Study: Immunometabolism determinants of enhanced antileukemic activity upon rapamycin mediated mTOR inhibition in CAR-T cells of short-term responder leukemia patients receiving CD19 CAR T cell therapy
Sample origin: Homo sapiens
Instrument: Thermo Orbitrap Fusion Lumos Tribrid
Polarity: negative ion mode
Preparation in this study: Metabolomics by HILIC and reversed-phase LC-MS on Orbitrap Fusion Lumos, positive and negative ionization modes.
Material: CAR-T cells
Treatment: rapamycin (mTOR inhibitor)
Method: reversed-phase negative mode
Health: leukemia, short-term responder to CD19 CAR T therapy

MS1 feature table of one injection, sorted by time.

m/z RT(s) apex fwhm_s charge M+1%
491.0333 817 5.5e5 54 - -
493.0300 817 5.4e5 53 - -
456.9925 817 5.1e5 50 - -
371.0659 817 4.9e5 5 - -
263.1652 817 4.7e5 4 - -
449.0430 817 4.5e5 59 - -
412.9862 817 4.3e5 42 - -
356.9791 817 3.9e5 26 - -
453.0362 817 3.9e5 48 - -
368.9792 817 3.3e5 41 - -
329.2335 817 3.2e5 17 - -
491.0529 817 2.5e5 9 - -
477.0548 817 2.4e5 28 - -
425.0424 817 2.4e5 35 - -
243.0057 817 2.2e5 14 - -
452.9984 818 7.2e5 49 - -
441.0179 818 5.7e5 66 - -
483.0271 818 5.1e5 72 - -
436.9863 818 3.4e5 68 - -
487.0398 818 3.0e5 59 - -
315.2543 818 2.9e5 4 - -
379.0387 818 2.0e5 7 - -
727.0779 819 4.8e5 4 - -
645.1192 819 3.2e5 3 - -
459.0468 819 2.9e5 77 - -
428.9804 819 2.0e5 8 - -
553.0499 819 3.0e5 32 - -
432.9924 820 6.7e5 49 - -
470.9887 820 3.9e5 46 - -
465.0546 820 3.7e5 57 - -
595.0411 820 1.9e5 5 - -
485.0428 821 3.1e5 50 - -
560.9982 821 2.0e5 3 - -
507.0269 821 5.6e5 67 - -
555.0462 821 2.4e5 12 - -
509.0608 822 1.8e5 10 - -
311.2230 822 6.0e5 13 - -
145.0506 822 1.7e5 6 - -
479.0144 823 6.9e5 63 - -
513.0556 823 2.6e5 33 - -
519.0461 823 2.2e5 20 - -
447.0453 823 2.2e5 4 - -
428.9806 823 2.0e5 3 - -
459.0271 823 5.4e5 71 - -
505.0307 823 4.2e5 62 - -
507.0456 823 2.7e5 49 - -
402.9834 823 2.2e5 51 - -
605.0249 823 2.1e5 6 - -
188.9979 823 2.0e5 10 - -
218.9884 823 1.9e5 7 - -
491.0524 823 1.9e5 19 - -
451.0207 824 6.2e5 70 - -
557.0431 824 2.4e5 13 - -
380.9795 824 1.8e5 5 - -
457.0111 824 6.2e5 52 - -
491.0145 824 6.1e5 63 - -
299.2230 824 4.8e5 5 - -
444.9926 824 4.6e5 54 - -
481.0492 824 3.2e5 52 - -
516.9922 824 2.5e5 54 - -
613.0309 824 2.0e5 7 - -
569.0436 824 1.8e5 6 - -
469.0110 825 7.2e5 59 - -
485.0046 825 7.2e5 54 - -
464.9985 825 6.6e5 52 - -
509.0237 825 5.9e5 72 - -
541.0303 825 4.5e5 51 - -
499.0399 825 4.5e5 60 - -
477.0369 825 4.4e5 92 - -
523.0396 825 4.3e5 53 - -
446.9894 825 3.8e5 56 - -
587.0350 825 2.4e5 24 - -
197.0031 825 2.0e5 4 - -
627.0283 825 2.0e5 4 - -
585.0179 826 4.1e5 59 - -
515.0331 826 4.1e5 55 - -
277.1443 826 3.9e5 5 - -
541.0501 826 2.6e5 71 - -
460.9865 826 2.5e5 34 - -
462.9830 826 2.2e5 8 - -
484.9862 826 2.0e5 11 - -
273.1342 826 1.8e5 5 - -
437.0047 826 7.2e5 51 - -
473.0240 826 5.8e5 52 - -
404.9987 827 6.2e5 59 - -
489.0174 827 6.1e5 61 - -
625.0499 827 2.5e5 33 - -
259.1186 827 2.2e5 3 - -
216.8537 827 2.1e5 13 - -
549.0171 827 6.0e5 52 - -
502.9952 827 4.3e5 45 - -
315.2543 827 4.1e5 6 - -
563.0330 827 4.0e5 63 - -
503.0334 827 3.9e5 55 - -
521.0428 827 3.7e5 68 - -
581.0437 827 3.3e5 53 - -
438.9829 827 2.5e5 27 - -
414.9830 827 2.3e5 37 - -
529.0490 827 2.1e5 6 - -
492.9926 828 3.2e5 90 - -
617.0246 828 3.1e5 78 - -
509.0048 828 5.3e5 51 - -
531.0462 828 3.4e5 56 - -
517.0108 829 6.3e5 64 - -
599.0344 829 4.0e5 60 - -
450.9829 829 3.3e5 45 - -
631.0407 829 2.6e5 13 - -
577.0495 829 2.1e5 7 - -
474.9827 829 2.0e5 13 - -
686.3312 830 4.5e5 4 - -
575.0337 830 3.1e5 57 - -
287.2228 830 2.4e5 3 - -
531.0267 830 5.9e5 53 - -
521.0238 830 4.6e5 59 - -
571.0400 830 3.6e5 55 - -
482.9889 830 3.5e5 52 - -
529.0671 830 2.8e5 31 - -
583.0208 830 2.6e5 11 - -
390.9824 830 2.6e5 33 - -
507.0079 831 5.7e5 59 - -
523.0211 831 5.2e5 72 - -
275.1650 831 4.5e5 3 - -
533.0237 831 4.5e5 64 - -
621.0375 831 3.4e5 21 - -
603.0473 831 2.6e5 21 - -
545.0620 831 2.5e5 13 - -
545.0427 832 3.4e5 60 - -
591.0078 832 2.5e5 8 - -
543.0272 832 4.4e5 65 - -
567.0272 833 5.1e5 61 - -
118.9269 833 3.5e5 68 - -
538.9954 833 3.1e5 64 - -
497.0608 833 2.6e5 47 - -
513.0553 833 2.3e5 5 - -
472.9861 833 1.7e5 5 - -
475.0016 833 4.8e5 63 - -
589.0307 833 3.7e5 65 - -
505.0492 833 2.8e5 42 - -
603.0080 833 2.8e5 51 - -
557.0619 833 2.0e5 5 - -
535.0013 834 4.0e5 54 - -
535.0398 834 3.3e5 44 - -
494.9890 834 2.5e5 44 - -
529.0108 835 6.3e5 48 - -
291.1603 835 4.5e5 4 - -
567.0073 835 4.1e5 56 - -
514.9951 835 3.8e5 47 - -
551.0144 835 3.6e5 66 - -
506.9889 835 3.3e5 49 - -
527.0518 835 3.0e5 51 - -
555.0460 835 3.0e5 14 - -
649.0307 835 2.8e5 14 - -
537.0373 835 2.7e5 80 - -
251.0116 835 1.7e5 5 - -
454.9955 835 4.6e5 56 - -
561.0173 835 4.4e5 54 - -
515.0514 835 4.1e5 48 - -
573.0369 835 3.7e5 51 - -
315.2542 835 2.9e5 4 - -
641.0245 835 2.5e5 4 - -
605.0438 835 2.2e5 7 - -
542.9890 835 1.7e5 4 - -
553.0304 836 3.3e5 64 - -
518.9890 836 2.5e5 36 - -
547.0397 836 2.4e5 39 - -
639.0280 836 2.2e5 5 - -
593.0239 837 3.2e5 51 - -
623.0336 837 2.4e5 12 - -
206.9883 837 1.7e5 5 - -
539.0147 838 4.3e5 61 - -
526.9952 838 3.8e5 46 - -
575.0529 838 2.8e5 36 - -
426.9829 838 2.4e5 46 - -
536.9984 838 2.3e5 46 - -
530.9889 838 2.2e5 17 - -
378.9824 838 1.9e5 7 - -
571.0013 838 3.2e5 64 - -
563.0528 838 3.1e5 36 - -
565.0305 838 3.0e5 62 - -
525.0554 838 2.9e5 65 - -
157.0507 838 2.3e5 9 - -
205.0092 838 2.1e5 17 - -
325.2386 839 4.1e5 6 - -
331.9292 839 3.5e5 5 - -
547.0582 839 3.2e5 167 - -
607.0214 839 3.2e5 102 - -
647.0150 839 2.6e5 64 - -
605.0244 839 2.5e5 19 - -
585.0369 839 2.3e5 19 - -
597.0557 839 2.2e5 45 - -
266.1511 839 1.8e5 4 - -
333.9262 839 2.9e5 4 - -
487.0015 840 5.4e5 60 - -
688.3466 840 3.8e5 4 - -
591.0273 840 3.6e5 62 - -
306.9824 840 2.2e5 17 - -
383.2802 840 1.8e5 6 - -
525.0363 841 4.1e5 56 - -
550.9950 841 3.1e5 56 - -
277.1443 841 2.9e5 4 - -
504.9921 841 2.8e5 61 - -
545.0620 841 1.9e5 4 - -
342.9826 841 1.8e5 3 - -
501.0176 842 5.9e5 74 - -
581.0236 842 4.3e5 50 - -
547.0013 842 4.1e5 47 - -
553.0491 842 2.7e5 15 - -
562.9948 842 2.3e5 45 - -
307.0187 842 2.2e5 4 - -
611.0135 842 2.2e5 3 - -
265.0102 842 2.1e5 9 - -
552.9918 842 1.7e5 7 - -
271.2277 842 4.6e5 11 - -
557.0047 842 3.4e5 64 - -
190.9936 842 1.7e5 6 - -
283.1913 843 3.5e5 5 - -
749.5753 843 2.5e5 66 - -
623.0136 843 2.3e5 8 - -
725.0421 843 2.2e5 6 - -
528.9922 843 2.1e5 12 - -
503.0521 843 1.8e5 3 - -
581.0046 843 2.4e5 58 - -
635.0146 844 2.4e5 18 - -
593.0046 844 2.2e5 4 - -
530.9887 844 1.7e5 4 - -
599.0138 844 3.3e5 47 - -
665.0422 844 2.7e5 42 - -
595.0399 844 2.6e5 28 - -
568.2655 844 2.5e5 2 - -
621.0376 844 2.1e5 4 - -
197.0031 844 2.0e5 7 - -
609.0377 845 2.4e5 4 - -
540.9920 846 2.6e5 52 - -
299.2230 846 2.5e5 5 - -
171.0663 846 1.8e5 6 - -
496.9857 846 2.1e5 10 - -
679.0563 846 1.9e5 6 - -
623.0336 847 2.8e5 18 - -
577.0492 847 1.8e5 11 - -
611.0136 847 2.7e5 6 - -
711.0275 847 2.4e5 11 - -
631.0199 848 3.0e5 22 - -
641.0236 848 2.7e5 10 - -
557.0427 848 2.6e5 27 - -
484.9857 848 2.4e5 17 - -
569.0434 848 2.3e5 8 - -
145.0507 848 2.0e5 13 - -
206.9884 848 2.0e5 7 - -
472.9855 848 1.9e5 6 - -
572.9978 848 3.0e5 55 - -
693.0362 848 3.0e5 32 - -
647.0516 848 2.4e5 31 - -
564.9913 848 2.3e5 7 - -
669.0172 848 2.1e5 7 - -
571.0208 849 3.5e5 76 - -
528.9918 849 2.5e5 30 - -
569.0041 849 2.2e5 31 - -
297.1531 850 6.7e5 36 - -
690.3264 850 4.7e5 5 - -
589.0111 850 2.9e5 43 - -
621.0376 850 2.6e5 4 - -
579.0647 850 2.4e5 13 - -
643.0404 850 3.5e5 49 - -
679.0210 850 2.8e5 22 - -
613.0301 850 2.8e5 48 - -
587.0341 850 2.7e5 29 - -
559.0015 850 2.7e5 88 - -
649.0315 850 2.6e5 22 - -
591.0080 850 2.5e5 32 - -
383.2802 851 4.8e5 8 - -
269.2121 851 2.6e5 12 - -
340.9850 851 1.9e5 6 - -
441.0362 851 1.8e5 4 - -
593.0437 851 3.5e5 57 - -
583.0203 851 2.3e5 20 - -
683.0329 852 3.0e5 36 - -
637.0107 852 2.7e5 18 - -
777.5487 852 2.7e5 65 - -
663.0245 852 2.1e5 5 - -
508.9851 852 2.1e5 12 - -
270.9811 852 2.0e5 4 - -
285.1691 852 4.2e5 3 - -
715.0387 852 2.8e5 11 - -
584.9975 852 2.6e5 30 - -
132.9916 852 1.7e5 11 - -
603.0276 853 2.5e5 23 - -
617.0039 853 2.0e5 10 - -
118.9267 854 3.0e5 7 - -
697.0478 854 2.5e5 21 - -
725.0429 854 2.1e5 7 - -
579.0075 854 3.6e5 41 - -
850.5600 854 3.0e5 81 - -
290.9382 854 2.7e5 3 - -
627.0275 854 2.1e5 22 - -
605.0042 855 2.9e5 42 - -
560.9978 855 2.9e5 42 - -
391.0203 855 1.9e5 22 - -
569.1711 855 2.9e5 3 - -
603.0471 855 2.1e5 10 - -
552.9917 855 1.9e5 11 - -
802.5600 856 5.8e5 77 - -
223.0284 856 4.8e5 12 - -
242.9867 856 4.6e5 182 - -
400.9868 856 1.9e5 6 - -
541.0497 856 1.9e5 8 - -
675.0465 856 2.6e5 20 - -
552.2732 857 3.0e5 3 - -
355.2854 858 3.7e5 8 - -
216.8537 858 2.7e5 88 - -
307.0188 858 1.7e5 6 - -
178.9934 858 1.5e5 4 - -
118.9264 858 3.2e5 4 - -
593.0044 858 2.2e5 14 - -
475.0397 858 1.8e5 5 - -
340.9852 858 1.7e5 2 - -
331.0200 858 1.6e5 7 - -
748.5691 859 7.1e5 80 - -
609.0173 859 2.6e5 46 - -
317.1608 859 1.9e5 59 - -
465.0362 859 1.5e5 5 - -
577.0494 860 2.1e5 8 - -
595.0400 860 2.4e5 4 - -
715.0391 861 1.9e5 4 - -
502.2941 861 4.0e5 4 - -
494.9892 861 1.7e5 8 - -
297.2436 862 6.3e5 6 - -
687.5447 862 2.8e5 64 - -
679.0210 862 2.5e5 32 - -
605.0247 862 2.2e5 20 - -
631.0196 862 2.0e5 5 - -
388.9858 862 1.6e5 6 - -
371.2801 863 4.1e5 9 - -
609.0376 863 2.3e5 15 - -
194.9059 863 2.1e5 38 - -
565.0302 863 1.9e5 6 - -
503.0339 863 1.7e5 10 - -
675.0461 864 2.5e5 19 - -
690.3624 864 2.4e5 2 - -
669.0176 864 2.1e5 8 - -
482.9893 864 1.9e5 14 - -
707.0510 864 1.8e5 5 - -
625.0496 864 2.0e5 5 - -
484.9857 864 1.8e5 7 - -
373.1867 864 1.7e5 4 - -
506.9887 864 1.6e5 6 - -
337.2053 864 1.5e5 5 - -
173.9262 865 3.3e5 69 - -
588.3309 865 2.5e5 4 - -
412.9868 865 2.0e5 10 - -
443.0334 865 1.9e5 14 - -
373.1452 865 1.9e5 5 - -
831.5947 865 4.2e5 77 - -
353.2698 865 3.4e5 11 - -
855.5943 865 3.3e5 84 - -
587.0344 865 1.9e5 3 - -
192.9894 865 1.8e5 12 - -
778.5584 866 1.9e5 21 - -
372.1429 867 6.9e5 58 - -
129.9363 867 2.9e5 52 - -
173.0820 867 1.6e5 4 - -
118.9267 867 3.5e5 8 - -
743.0337 867 1.9e5 4 - -
192.9288 868 6.3e5 116 - -
341.2698 869 4.6e5 5 - -
146.9386 869 3.3e5 69 - -
803.5636 869 2.8e5 81 - -
148.9188 869 2.1e5 46 - -
525.0555 869 1.7e5 21 - -
856.6043 869 2.7e5 82 - -
829.5785 869 2.7e5 77 - -
554.2887 869 2.6e5 3 - -
609.0380 869 1.9e5 23 - -
631.0207 869 1.9e5 9 - -
441.0366 869 1.9e5 5 - -
271.1186 869 1.6e5 8 - -
343.1401 870 2.7e5 81 - -
311.2230 870 2.7e5 11 - -
697.0477 870 2.2e5 11 - -
403.1974 870 1.6e5 3 - -
623.0142 870 1.5e5 4 - -
613.0110 871 1.6e5 14 - -
828.5744 871 5.6e5 82 - -
194.9243 871 2.9e5 101 - -
260.9162 871 1.8e5 14 - -
854.5907 872 6.2e5 93 - -
416.3384 872 2.4e5 2 - -
595.0401 872 1.8e5 7 - -
495.0457 872 1.7e5 10 - -
373.1867 872 1.6e5 12 - -
725.0420 872 2.1e5 10 - -
411.3120 872 1.8e5 10 - -
333.1556 874 1.8e5 16 - -
315.2544 874 1.8e5 3 - -
146.9233 874 4.5e5 102 - -
118.9267 874 4.0e5 5 - -
573.0370 874 2.3e5 8 - -
593.0047 874 2.2e5 9 - -
625.0498 874 1.8e5 12 - -
113.9889 874 1.6e5 8 - -
776.5454 875 4.7e5 76 - -
